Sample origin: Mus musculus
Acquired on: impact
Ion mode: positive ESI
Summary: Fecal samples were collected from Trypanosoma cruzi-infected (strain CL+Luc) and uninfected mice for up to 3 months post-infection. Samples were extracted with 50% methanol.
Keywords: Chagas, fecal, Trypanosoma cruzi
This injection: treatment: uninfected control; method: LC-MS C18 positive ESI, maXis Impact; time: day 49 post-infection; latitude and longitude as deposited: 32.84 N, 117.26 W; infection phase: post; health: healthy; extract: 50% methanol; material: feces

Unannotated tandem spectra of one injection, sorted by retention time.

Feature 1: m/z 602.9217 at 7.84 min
103.044: 60
117.096: 100
165.095: 58
175.136: 60
233.181: 39
375.198: 34
389.256: 27
433.241: 34
491.285: 44
576.388: 67

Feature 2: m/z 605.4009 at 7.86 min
103.044: 56
117.096: 100
157.129: 41
165.096: 87
175.137: 89
233.180: 35
389.257: 42
433.244: 62
576.391: 43
603.409: 34

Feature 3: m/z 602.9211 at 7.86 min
99.086: 59
103.045: 64
117.096: 100
157.107: 41
175.137: 75
375.201: 39
389.254: 32
433.243: 51
549.322: 37
599.399: 33

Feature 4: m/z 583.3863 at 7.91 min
117.096: 4
175.136: 3
233.177: 2
389.223: 2
389.251: 2
447.255: 2
505.304: 3
554.376: 5
563.335: 2
583.378: 100

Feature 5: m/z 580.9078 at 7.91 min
117.060: 59
117.096: 73
175.138: 47
233.180: 37
331.174: 33
389.226: 35
447.262: 56
554.376: 100
554.867: 39
563.355: 25

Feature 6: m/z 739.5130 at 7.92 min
86.102: 75
116.076: 46
120.086: 57
233.169: 21
263.143: 94
346.280: 20
459.360: 100
460.364: 38
737.489: 47
737.990: 39

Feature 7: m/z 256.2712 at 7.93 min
74.067: 4
88.082: 8
102.097: 11
116.114: 3
130.127: 2
158.160: 1
186.191: 2
256.267: 100

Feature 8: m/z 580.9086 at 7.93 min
99.085: 46
115.081: 34
117.059: 37
117.095: 100
175.138: 66
389.224: 59
447.259: 93
505.297: 57
554.373: 99
563.338: 45

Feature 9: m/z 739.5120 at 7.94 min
86.102: 34
116.076: 28
117.095: 15
120.086: 27
233.173: 14
263.143: 44
459.363: 35
460.365: 18
737.486: 100
737.988: 97

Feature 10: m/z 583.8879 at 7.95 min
117.058: 4
117.096: 7
175.136: 4
389.222: 5
447.255: 4
447.294: 4
554.374: 5
554.876: 4
563.340: 3
583.879: 100

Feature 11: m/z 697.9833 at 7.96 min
117.096: 100
157.127: 36
175.137: 100
186.130: 28
233.179: 34
313.201: 31
333.156: 24
565.321: 29
681.402: 30
694.450: 28

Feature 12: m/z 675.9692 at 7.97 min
87.050: 24
103.045: 36
108.092: 32
115.081: 17
117.096: 100
157.111: 20
157.128: 43
175.138: 82
233.177: 44
331.214: 19

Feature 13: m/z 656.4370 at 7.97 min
87.051: 21
103.044: 23
115.080: 19
117.097: 100
131.075: 31
175.138: 53
233.177: 31
389.255: 21
419.227: 21
651.395: 27

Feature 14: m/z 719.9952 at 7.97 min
99.086: 30
103.044: 21
117.096: 71
157.129: 29
175.138: 65
233.182: 27
371.244: 22
667.387: 22
716.477: 100
716.977: 57

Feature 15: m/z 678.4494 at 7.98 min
87.052: 39
103.045: 40
108.091: 31
117.097: 100
157.129: 41
175.139: 84
233.180: 38
405.208: 32
521.297: 36
637.379: 48

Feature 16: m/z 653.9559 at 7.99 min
108.091: 24
115.080: 27
117.096: 100
157.128: 38
175.137: 69
233.178: 35
313.201: 22
389.255: 27
419.229: 25
651.396: 32

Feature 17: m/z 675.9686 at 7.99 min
99.086: 26
117.096: 100
157.109: 33
157.129: 27
175.138: 69
233.180: 25
405.210: 33
521.292: 28
579.339: 28
637.379: 25

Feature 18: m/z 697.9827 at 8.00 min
99.086: 42
103.043: 30
108.091: 37
117.096: 100
175.137: 87
233.177: 43
623.361: 35
681.409: 29
694.457: 71
694.964: 45

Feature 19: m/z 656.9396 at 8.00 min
87.051: 34
103.043: 46
117.097: 100
175.138: 66
233.181: 35
419.229: 38
477.269: 35
535.310: 31
593.354: 31
651.390: 36

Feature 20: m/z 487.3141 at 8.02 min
95.090: 10
109.107: 6
123.122: 8
133.105: 7
151.114: 6
181.089: 8
197.085: 100
198.087: 14
231.106: 12
235.098: 7

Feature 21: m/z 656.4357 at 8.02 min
103.044: 40
117.096: 100
157.110: 37
175.137: 62
233.177: 39
361.186: 39
389.251: 39
419.230: 47
593.352: 41
651.393: 53

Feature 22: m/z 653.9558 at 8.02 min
103.044: 39
108.092: 38
117.096: 100
175.137: 60
233.179: 34
389.250: 40
419.226: 34
477.269: 35
593.348: 43
651.398: 42

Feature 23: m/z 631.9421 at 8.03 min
103.045: 32
117.097: 100
157.109: 26
157.129: 45
175.136: 49
375.204: 36
433.242: 31
491.287: 30
549.325: 30
607.366: 26

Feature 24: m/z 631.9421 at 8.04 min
103.044: 60
117.096: 100
157.126: 40
161.084: 33
175.137: 58
233.179: 42
375.203: 33
389.254: 36
433.245: 33
549.325: 34

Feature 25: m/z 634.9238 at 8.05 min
103.044: 49
117.096: 85
175.137: 100
375.200: 62
389.256: 43
433.237: 43
491.286: 48
549.323: 47
605.407: 38
607.362: 36

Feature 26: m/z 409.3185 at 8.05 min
119.091: 6
135.123: 6
149.099: 10
151.081: 100
152.083: 16
163.155: 6
191.111: 22
203.112: 6
203.183: 9
205.126: 10

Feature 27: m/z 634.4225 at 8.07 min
108.091: 40
117.095: 100
175.139: 83
233.180: 40
375.201: 45
433.239: 59
491.282: 88
549.328: 58
605.409: 46
605.904: 40

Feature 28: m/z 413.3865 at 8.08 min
135.120: 5
149.102: 100
150.104: 8
151.080: 25
174.108: 6
175.116: 7
189.133: 44
190.135: 11
191.112: 14
205.123: 7

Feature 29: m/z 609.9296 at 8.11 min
117.060: 24
117.097: 100
175.137: 68
233.178: 23
389.220: 40
447.258: 36
505.301: 27
563.344: 31
583.397: 53
583.895: 29

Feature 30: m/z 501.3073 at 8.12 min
498.362: 2
499.341: 41
501.300: 100

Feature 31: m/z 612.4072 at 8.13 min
117.061: 3
117.095: 5
175.139: 5
389.219: 4
447.262: 4
563.343: 4
583.396: 3
583.887: 3
609.351: 3
612.398: 100

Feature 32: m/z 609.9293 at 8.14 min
117.060: 70
117.095: 100
157.126: 54
175.137: 85
325.214: 90
326.217: 65
447.258: 56
505.305: 46
563.342: 43
583.395: 67

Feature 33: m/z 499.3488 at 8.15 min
321.279: 1
481.330: 1
482.330: 1
483.355: 1
496.347: 1
497.293: 1
497.360: 4
499.342: 100

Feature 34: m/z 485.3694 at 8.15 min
186.070: 4
321.280: 100
322.283: 21
482.261: 8
482.370: 12
483.384: 65

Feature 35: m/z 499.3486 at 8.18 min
177.096: 2
481.328: 3
497.358: 12
499.342: 100

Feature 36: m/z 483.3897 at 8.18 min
165.093: 6
225.052: 3
321.280: 20
331.264: 4
399.329: 15
400.321: 4
451.354: 7
480.316: 7
481.256: 43
481.366: 100

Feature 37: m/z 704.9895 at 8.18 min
87.050: 27
99.086: 30
103.045: 37
115.081: 35
117.096: 100
157.127: 36
175.138: 79
233.178: 42
389.254: 26
637.380: 23

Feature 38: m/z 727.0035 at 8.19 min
99.086: 37
103.044: 35
117.097: 93
175.138: 100
186.127: 42
233.179: 52
333.153: 39
623.362: 36
681.403: 34
723.485: 52

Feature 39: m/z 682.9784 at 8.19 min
103.044: 27
115.082: 29
117.096: 100
157.108: 30
157.125: 27
175.137: 77
186.129: 39
233.179: 41
477.271: 27
651.392: 28

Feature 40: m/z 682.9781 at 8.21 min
103.045: 31
117.095: 100
157.109: 39
157.126: 37
175.137: 54
233.179: 44
361.184: 30
389.255: 30
447.295: 32
535.311: 32

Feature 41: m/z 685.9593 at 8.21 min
108.092: 29
117.096: 100
157.107: 32
175.138: 64
186.128: 38
233.179: 44
361.187: 33
389.254: 32
419.226: 42
535.310: 30

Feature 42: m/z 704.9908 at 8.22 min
117.096: 83
157.124: 32
175.137: 100
186.128: 39
233.177: 35
405.214: 34
521.300: 35
637.378: 38
695.421: 34
701.464: 59

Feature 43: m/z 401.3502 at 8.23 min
97.070: 61
109.070: 100
110.074: 10
123.086: 18
147.122: 10
149.138: 9
177.132: 9
299.240: 19
383.334: 26
401.345: 37

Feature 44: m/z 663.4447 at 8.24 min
103.045: 48
117.096: 100
157.127: 43
175.139: 92
375.200: 38
389.257: 45
433.243: 51
491.287: 47
549.328: 35
607.367: 59

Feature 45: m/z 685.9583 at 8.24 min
117.096: 100
131.077: 29
157.129: 20
175.138: 55
233.181: 18
371.244: 18
477.269: 31
535.309: 18
651.396: 31
656.444: 21

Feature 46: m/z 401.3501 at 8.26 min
95.091: 9
97.071: 66
109.070: 100
123.086: 18
135.122: 9
147.122: 9
177.132: 9
299.241: 15
383.334: 23
401.344: 34

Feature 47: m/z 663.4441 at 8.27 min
99.087: 42
103.045: 45
117.097: 100
175.139: 60
233.180: 39
375.200: 42
389.255: 64
491.286: 37
549.330: 51
607.367: 53

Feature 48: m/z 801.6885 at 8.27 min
97.071: 4
109.071: 3
117.096: 3
299.241: 4
383.333: 12
384.337: 3
401.344: 100
402.348: 30
403.349: 4

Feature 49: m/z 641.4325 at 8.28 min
117.096: 100
157.128: 46
175.138: 90
313.203: 41
389.218: 49
389.249: 36
447.255: 39
505.301: 36
612.416: 39
612.922: 43

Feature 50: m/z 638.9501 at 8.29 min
87.050: 31
117.096: 100
157.129: 31
175.136: 57
233.178: 49
313.204: 33
389.221: 38
389.255: 41
563.339: 36
612.409: 41

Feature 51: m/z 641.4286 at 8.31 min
117.096: 7
175.138: 4
233.178: 3
389.218: 3
447.260: 3
505.301: 4
563.345: 4
612.411: 4
612.915: 3
641.419: 100

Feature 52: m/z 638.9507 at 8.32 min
117.060: 42
117.096: 100
175.137: 58
233.180: 22
389.220: 22
447.260: 34
505.305: 27
563.346: 28
612.421: 34
612.914: 32

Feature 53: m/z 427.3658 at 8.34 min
137.101: 7
149.100: 13
163.116: 9
165.096: 100
166.099: 11
175.117: 5
177.095: 12
191.112: 9
203.109: 5
205.126: 12

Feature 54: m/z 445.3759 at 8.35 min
149.101: 16
165.096: 100
166.100: 13
175.117: 9
177.095: 20
191.111: 15
203.111: 18
205.126: 26
231.143: 12
427.358: 16

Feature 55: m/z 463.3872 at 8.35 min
149.101: 12
163.117: 9
165.096: 100
166.099: 10
177.096: 12
191.112: 9
203.111: 10
205.127: 18
427.361: 21
428.365: 8

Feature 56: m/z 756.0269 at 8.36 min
117.097: 100
157.110: 22
157.128: 33
175.138: 77
186.128: 23
233.180: 35
389.257: 29
623.364: 23
681.397: 26
739.452: 27

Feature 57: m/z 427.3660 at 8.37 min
137.102: 8
149.101: 16
163.116: 10
165.096: 100
166.099: 15
177.096: 13
191.111: 13
203.112: 7
205.127: 13
219.143: 6

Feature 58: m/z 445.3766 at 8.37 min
107.090: 8
149.103: 9
163.118: 11
165.096: 100
177.097: 12
191.111: 11
203.112: 13
205.128: 20
219.145: 12
427.362: 8

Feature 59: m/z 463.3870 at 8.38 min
149.101: 11
163.117: 9
165.096: 100
166.098: 8
177.096: 13
191.112: 12
205.127: 27
231.141: 7
427.360: 21
428.359: 8

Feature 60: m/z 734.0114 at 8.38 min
99.087: 28
103.045: 25
117.096: 100
157.110: 22
157.126: 30
175.137: 67
233.179: 37
389.253: 24
579.337: 23
695.426: 22
